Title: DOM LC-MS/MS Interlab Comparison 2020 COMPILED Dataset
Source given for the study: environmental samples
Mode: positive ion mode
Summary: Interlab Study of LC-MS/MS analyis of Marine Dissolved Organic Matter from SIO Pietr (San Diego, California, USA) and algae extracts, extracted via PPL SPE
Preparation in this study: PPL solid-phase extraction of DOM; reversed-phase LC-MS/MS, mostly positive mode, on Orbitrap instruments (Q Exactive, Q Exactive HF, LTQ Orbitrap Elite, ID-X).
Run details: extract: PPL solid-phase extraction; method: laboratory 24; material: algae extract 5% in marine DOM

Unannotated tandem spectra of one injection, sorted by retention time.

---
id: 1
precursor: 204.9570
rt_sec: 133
masses: [87.044, 90.977, 105.034, 149.024, 187.045, 187.082]
heights: [100, 59, 4, 13, 4, 4]

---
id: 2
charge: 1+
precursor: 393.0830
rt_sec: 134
masses: [120.016, 126.841, 169.988, 180.080, 212.921, 217.069, 220.857, 220.867, 272.027, 393.081]
heights: [5, 4, 5, 4, 4, 6, 5, 5, 4, 100]

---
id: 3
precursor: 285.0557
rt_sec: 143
masses: [80.948, 90.977, 165.001, 183.012, 216.923, 217.069, 218.252, 239.050, 268.979, 270.121]
heights: [53, 30, 7, 6, 11, 100, 6, 23, 33, 7]

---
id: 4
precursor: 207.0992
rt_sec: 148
masses: [80.948, 90.977, 145.050, 153.034, 163.045, 189.043, 189.061, 189.097, 189.164, 207.099]
heights: [100, 22, 7, 5, 9, 5, 16, 43, 7, 38]

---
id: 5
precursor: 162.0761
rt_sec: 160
masses: [84.045, 84.960, 102.055, 112.076, 116.071, 130.086, 139.001, 144.033, 144.066, 162.076]
heights: [39, 26, 52, 20, 25, 100, 17, 19, 23, 58]

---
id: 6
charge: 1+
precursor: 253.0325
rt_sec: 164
masses: [80.948, 82.945, 155.019, 173.029, 175.045, 185.030, 197.006, 235.014, 235.066, 253.033]
heights: [96, 17, 12, 22, 13, 18, 21, 13, 13, 100]

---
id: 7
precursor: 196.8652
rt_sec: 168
masses: [80.948, 82.945, 109.101, 141.091, 179.022, 179.077, 179.105]
heights: [100, 6, 5, 5, 4, 4, 4]

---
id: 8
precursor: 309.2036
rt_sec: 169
masses: [80.948, 82.945, 88.956, 128.071, 161.030, 165.001, 189.024, 217.068, 232.012, 309.204]
heights: [24, 7, 4, 4, 7, 4, 8, 6, 5, 100]

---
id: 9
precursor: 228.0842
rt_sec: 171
masses: [149.013, 156.036, 168.102, 169.985, 206.044, 209.906, 209.956, 210.008, 210.074, 228.084]
heights: [5, 11, 8, 4, 12, 10, 4, 5, 12, 100]

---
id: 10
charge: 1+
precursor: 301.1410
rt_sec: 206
masses: [80.948, 82.945, 157.025, 173.028, 187.803, 219.047, 221.062, 234.745, 265.060, 301.141]
heights: [23, 5, 5, 4, 5, 9, 4, 5, 5, 100]

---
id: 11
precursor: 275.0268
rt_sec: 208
masses: [80.948, 82.945, 139.016, 156.954, 167.082, 200.079, 217.069, 227.103, 229.082, 260.100]
heights: [100, 13, 13, 12, 19, 28, 33, 19, 13, 72]

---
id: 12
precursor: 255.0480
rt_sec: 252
masses: [80.948, 82.945, 138.907, 169.035, 187.045, 196.865, 223.023, 237.037, 241.033, 255.048]
heights: [100, 8, 21, 5, 10, 9, 10, 10, 11, 40]

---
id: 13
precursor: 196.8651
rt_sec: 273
masses: [80.948, 123.081, 141.091, 178.947]
heights: [100, 4, 5, 5]

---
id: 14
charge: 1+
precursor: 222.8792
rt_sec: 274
masses: [145.050, 149.023, 164.921, 173.030, 177.055]
heights: [4, 57, 100, 5, 21]

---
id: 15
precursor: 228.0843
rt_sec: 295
masses: [127.039, 156.036, 168.102, 182.117, 206.044, 209.906, 210.008, 210.074, 210.113, 228.084]
heights: [3, 5, 6, 4, 4, 10, 4, 8, 5, 100]

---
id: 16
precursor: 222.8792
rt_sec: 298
masses: [149.023, 164.921, 177.055]
heights: [51, 100, 20]

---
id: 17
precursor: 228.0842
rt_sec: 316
masses: [97.028, 156.036, 168.086, 168.102, 206.044, 209.906, 210.074, 210.112, 219.886, 228.084]
heights: [3, 4, 3, 10, 5, 9, 3, 4, 7, 100]

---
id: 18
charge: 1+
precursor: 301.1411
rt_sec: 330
masses: [80.948, 86.088, 221.236, 265.060, 301.141]
heights: [22, 4, 5, 6, 100]

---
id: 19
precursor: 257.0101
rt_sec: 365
masses: [80.948, 82.945, 116.986, 173.012, 189.007, 221.034, 238.863, 239.017, 239.045, 257.010]
heights: [100, 42, 17, 16, 21, 51, 26, 39, 76, 81]

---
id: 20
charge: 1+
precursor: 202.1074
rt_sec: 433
masses: [98.060, 99.044, 111.044, 125.060, 128.071, 140.071, 142.086, 170.081, 184.097, 202.107]
heights: [28, 27, 33, 29, 42, 50, 41, 35, 32, 100]

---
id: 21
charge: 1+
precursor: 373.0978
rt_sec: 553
masses: [91.057, 93.054, 285.010, 286.009, 287.006, 301.058, 305.018, 355.070, 357.067, 373.103]
heights: [100, 17, 21, 11, 68, 10, 15, 17, 87, 17]

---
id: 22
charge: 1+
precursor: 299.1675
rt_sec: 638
masses: [173.133, 189.091, 207.102, 221.081, 235.097, 253.107, 263.091, 281.102, 281.138, 299.167]
heights: [13, 10, 11, 14, 18, 16, 12, 18, 9, 100]

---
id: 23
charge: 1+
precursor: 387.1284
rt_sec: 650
masses: [72.081, 86.096, 146.118, 171.113, 215.896, 217.155, 277.107, 305.103, 323.112, 351.107]
heights: [61, 73, 89, 93, 64, 100, 60, 60, 81, 74]

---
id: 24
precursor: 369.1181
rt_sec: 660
masses: [245.081, 245.117, 287.128, 305.101, 305.137, 323.112, 333.097, 333.132, 351.106, 351.141]
heights: [52, 58, 55, 97, 68, 80, 72, 69, 100, 86]

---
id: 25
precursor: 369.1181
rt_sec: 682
masses: [231.102, 245.081, 287.128, 305.102, 305.138, 323.112, 333.133, 351.106, 351.141, 369.113]
heights: [58, 62, 60, 95, 69, 84, 92, 100, 77, 58]

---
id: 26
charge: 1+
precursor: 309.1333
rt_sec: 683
masses: [189.091, 203.107, 217.086, 217.123, 245.117, 263.092, 263.126, 273.111, 277.119, 291.120]
heights: [59, 72, 58, 61, 91, 72, 75, 53, 57, 100]

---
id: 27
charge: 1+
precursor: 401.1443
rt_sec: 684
masses: [86.096, 185.165, 213.160, 287.092, 305.102, 319.117, 323.112, 337.127, 365.122, 383.132]
heights: [98, 100, 89, 64, 67, 67, 52, 59, 89, 57]

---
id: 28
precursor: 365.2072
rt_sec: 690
masses: [255.101, 273.111, 301.106, 301.143, 319.116, 329.137, 333.146, 347.109, 347.150, 365.208]
heights: [12, 17, 25, 18, 21, 19, 16, 25, 20, 100]

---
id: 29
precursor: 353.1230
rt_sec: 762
masses: [247.097, 261.112, 275.091, 289.107, 289.144, 307.117, 317.138, 335.112, 335.147, 353.120]
heights: [54, 53, 59, 70, 85, 77, 78, 100, 100, 83]

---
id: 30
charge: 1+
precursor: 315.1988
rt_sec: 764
masses: [95.086, 109.065, 165.091, 169.086, 219.102, 251.128, 269.117, 279.122, 297.133, 315.198]
heights: [11, 11, 11, 19, 11, 12, 13, 11, 12, 100]
